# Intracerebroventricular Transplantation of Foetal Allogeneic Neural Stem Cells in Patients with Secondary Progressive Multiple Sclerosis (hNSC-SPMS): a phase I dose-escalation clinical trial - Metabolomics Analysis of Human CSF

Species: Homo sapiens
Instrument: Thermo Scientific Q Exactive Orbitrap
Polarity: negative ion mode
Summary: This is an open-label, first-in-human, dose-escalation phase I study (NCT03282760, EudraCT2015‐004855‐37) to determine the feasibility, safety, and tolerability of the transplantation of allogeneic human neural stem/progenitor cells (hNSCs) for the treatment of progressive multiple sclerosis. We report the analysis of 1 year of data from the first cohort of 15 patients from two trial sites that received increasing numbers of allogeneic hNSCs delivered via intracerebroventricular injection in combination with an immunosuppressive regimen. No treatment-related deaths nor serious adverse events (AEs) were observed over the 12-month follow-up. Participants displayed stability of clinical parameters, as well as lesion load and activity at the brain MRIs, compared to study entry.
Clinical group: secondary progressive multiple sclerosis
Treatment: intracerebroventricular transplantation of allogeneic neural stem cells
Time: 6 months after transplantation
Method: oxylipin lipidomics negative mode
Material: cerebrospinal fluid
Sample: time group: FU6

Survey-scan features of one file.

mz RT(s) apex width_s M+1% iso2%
283.9481 90 3.4e4 7 - -
255.1353 90 3.1e4 62 - -
284.9558 90 3.1e4 5 - -
407.9306 90 2.3e4 3 - -
307.9481 90 2.1e4 6 - -
301.9586 90 2.0e4 4 - -
330.9533 90 1.9e4 3 - -
167.0195 90 8.0e4 7 - -
293.8826 90 3.3e4 5 - -
328.9952 90 2.7e4 5 - -
339.8880 90 2.3e4 5 - -
327.8623 91 5.1e4 8 - -
283.0828 92 5.9e4 11 - -
180.9233 92 2.0e4 10 - -
166.0866 92 2.8e4 141 - -
254.9267 93 2.0e4 2 - -
246.1251 93 2.0e4 11 - -
256.1306 93 2.2e4 35 - -
165.0662 93 9.2e4 67 - -
169.0976 93 6.7e4 72 - -
131.0605 93 4.3e4 68 - -
205.0980 93 2.6e4 51 - -
141.0548 93 2.1e4 20 - -
160.0873 93 2.0e4 7 - -
124.0393 94 5.7e4 69 - -
182.0818 94 3.5e4 68 - -
180.1137 94 2.2e4 26 - -
127.0866 94 2.1e5 65 - -
155.0818 94 1.4e5 69 - -
171.0769 94 4.0e4 64 - -
185.0926 94 3.0e4 63 - -
199.1084 94 2.3e4 38 - -
271.2283 94 2.3e4 12 - -
177.1027 94 2.1e4 12 - -
280.9899 94 2.0e4 3 - -
249.1359 95 3.1e4 65 - -
131.0703 95 2.3e5 16 - -
102.9475 95 6.0e4 68 - -
155.9020 95 1.9e4 16 - -
145.9299 95 5.4e4 59 - -
587.9790 95 2.2e4 4 - -
166.9099 95 2.0e4 5 - -
197.0928 96 5.2e4 69 - -
365.8884 96 2.2e4 14 - -
379.9066 96 2.0e4 7 - -
183.9124 96 4.7e4 38 - -
197.8076 96 4.4e4 20 - -
207.8365 96 3.1e4 32 - -
190.9494 96 2.4e4 69 - -
209.0930 97 3.1e4 65 - -
252.1357 97 2.4e4 36 - -
240.9111 97 2.3e4 10 - -
198.9360 97 2.3e4 32 - -
170.0816 97 2.3e4 36 - -
320.8867 97 2.0e4 10 - -
105.9346 97 2.0e4 14 - -
134.9869 97 1.9e4 7 - -
227.9127 97 2.1e4 3 - -
278.8537 97 2.7e4 33 - -
152.9037 97 2.4e4 43 - -
183.1021 97 2.0e4 2 - -
129.0295 97 2.0e4 15 - -
135.0190 97 1.9e4 13 - -
146.9378 98 1.9e5 70 - -
196.1088 98 5.9e4 64 - -
307.8564 98 4.7e4 43 - -
211.1086 98 2.5e4 54 - -
195.8105 98 3.0e4 19 - -
153.0661 99 9.5e4 69 - -
208.1089 99 7.5e4 66 - -
169.0612 99 4.6e4 67 - -
170.0929 99 4.3e4 64 - -
129.0659 99 3.7e4 58 - -
158.8923 99 3.6e4 148 - -
224.1040 99 3.5e4 61 - -
168.0659 99 2.4e4 71 - -
136.8934 99 2.8e4 3 - -
352.8545 99 2.6e4 31 - -
179.0820 100 6.2e4 67 - -
212.1040 100 3.0e4 62 - -
585.9819 100 2.7e4 42 - -
309.8568 100 2.7e4 53 - -
207.9309 100 2.2e5 61 - -
215.8685 100 2.2e4 5 - -
167.0819 100 9.6e4 69 - -
262.1313 100 2.0e4 3 - -
235.9262 101 1.9e5 63 - -
149.0712 101 1.4e5 71 - -
156.0658 101 3.5e4 67 - -
251.1152 101 2.4e4 26 - -
119.0337 102 7.0e4 22 - -
123.9454 102 3.4e4 57 - -
151.0392 102 3.4e4 15 - -
136.8913 102 3.3e4 46 - -
157.0611 102 4.1e4 64 - -
205.8395 102 3.2e4 23 - -
187.9413 102 2.2e4 30 - -
239.9032 104 7.6e4 60 - -
236.1042 104 4.2e4 63 - -
310.8547 104 3.6e4 52 - -
152.0708 104 2.9e4 74 - -
196.8847 104 2.2e4 8 - -
206.0932 104 9.1e4 65 - -
253.9553 104 8.9e4 62 - -
192.1138 104 4.5e4 65 - -
193.0978 104 3.9e4 66 - -
205.0728 104 3.3e4 26 - -
116.0342 104 2.8e4 48 - -
147.0555 104 6.7e4 67 - -
119.0604 104 5.2e4 59 - -
224.0315 104 3.7e4 2 - -
177.0664 104 3.5e4 63 - -
202.9646 104 2.3e4 42 - -
135.0290 104 2.0e4 4 - -
163.9407 104 2.0e4 12 - -
250.1200 105 2.2e4 31 - -
104.0422 106 2.7e4 29 - -
166.9098 106 2.0e4 6 - -
263.1154 106 2.0e4 11 - -
146.9225 106 7.6e4 20 - -
164.9305 106 5.1e4 62 - -
233.1044 106 5.0e4 32 - -
238.1198 106 2.4e4 40 - -
138.0551 106 1.2e5 70 - -
163.0869 106 7.2e4 71 - -
188.0825 106 6.7e4 67 - -
218.0934 106 3.8e4 62 - -
165.0774 106 3.7e4 66 - -
257.9139 106 3.7e4 60 - -
138.0299 106 3.2e4 29 - -
136.0394 106 3.0e4 84 - -
232.1092 106 3.0e4 62 - -
274.1316 106 2.7e4 23 - -
163.0507 106 2.6e4 22 - -
158.0352 106 2.6e4 22 - -
181.0613 106 2.4e4 26 - -
195.0884 106 2.4e4 23 - -
186.0668 106 2.2e4 10 - -
156.0770 106 2.1e4 38 - -
225.0076 106 2.0e4 4 - -
150.0664 107 3.0e5 68 - -
190.0981 107 8.9e4 67 - -
141.0660 107 8.9e4 72 - -
220.1091 107 7.1e4 65 - -
198.0881 107 4.0e4 67 - -
143.0817 107 3.5e4 61 - -
129.0448 107 2.6e4 40 - -
175.0871 107 2.2e4 14 - -
218.9471 107 2.3e4 16 - -
196.0724 107 2.2e4 13 - -
258.9789 107 2.1e4 32 - -
235.1201 108 5.7e4 65 - -
190.0618 108 3.1e4 31 - -
191.0569 108 2.9e4 24 - -
237.0994 108 2.8e4 24 - -
137.0458 108 2.7e4 24 - -
269.1513 108 2.0e4 4 - -
200.0826 108 2.0e4 7 - -
194.0931 108 1.1e5 65 - -
111.0552 108 5.4e4 68 - -
152.0821 108 3.7e4 68 - -
117.0447 108 2.4e4 41 - -
587.9790 108 2.0e4 15 - -
160.0872 108 2.0e4 12 - -
125.0710 108 2.0e5 67 - -
235.9445 108 1.6e5 63 - -
221.1043 108 6.2e4 65 - -
247.1202 108 4.6e4 66 - -
259.1199 108 3.6e4 83 - -
172.0510 108 2.8e4 22 - -
141.0296 108 2.6e4 46 - -
248.1155 108 2.2e4 11 - -
174.8633 108 2.0e4 29 - -
179.0931 109 3.7e4 64 - -
108.0555 109 3.1e4 29 - -
135.0666 109 2.7e4 64 - -
110.0348 109 1.1e5 64 - -
168.0772 109 6.9e4 65 - -
151.0868 109 5.4e4 68 - -
161.8933 109 3.9e4 148 - -
281.9504 109 3.7e4 62 - -
218.1045 109 2.8e4 32 - -
176.0460 109 2.5e4 21 - -
162.0778 109 2.1e4 8 - -
285.9275 109 2.1e4 3 - -
217.0727 109 2.1e4 8 - -
123.0553 110 2.2e5 72 - -
202.0731 110 4.0e4 29 - -
206.0820 110 2.8e4 4 - -
256.1207 110 2.7e4 29 - -
228.0890 110 2.7e4 25 - -
122.0713 110 2.7e4 55 - -
212.0938 110 2.4e4 13 - -
196.9714 110 2.4e4 3 - -
237.1357 110 2.2e4 9 - -
177.1027 110 2.1e4 6 - -
184.0622 110 2.1e4 11 - -
246.0999 110 2.1e4 3 - -
270.1364 110 2.1e4 7 - -
130.0400 110 3.1e5 71 - -
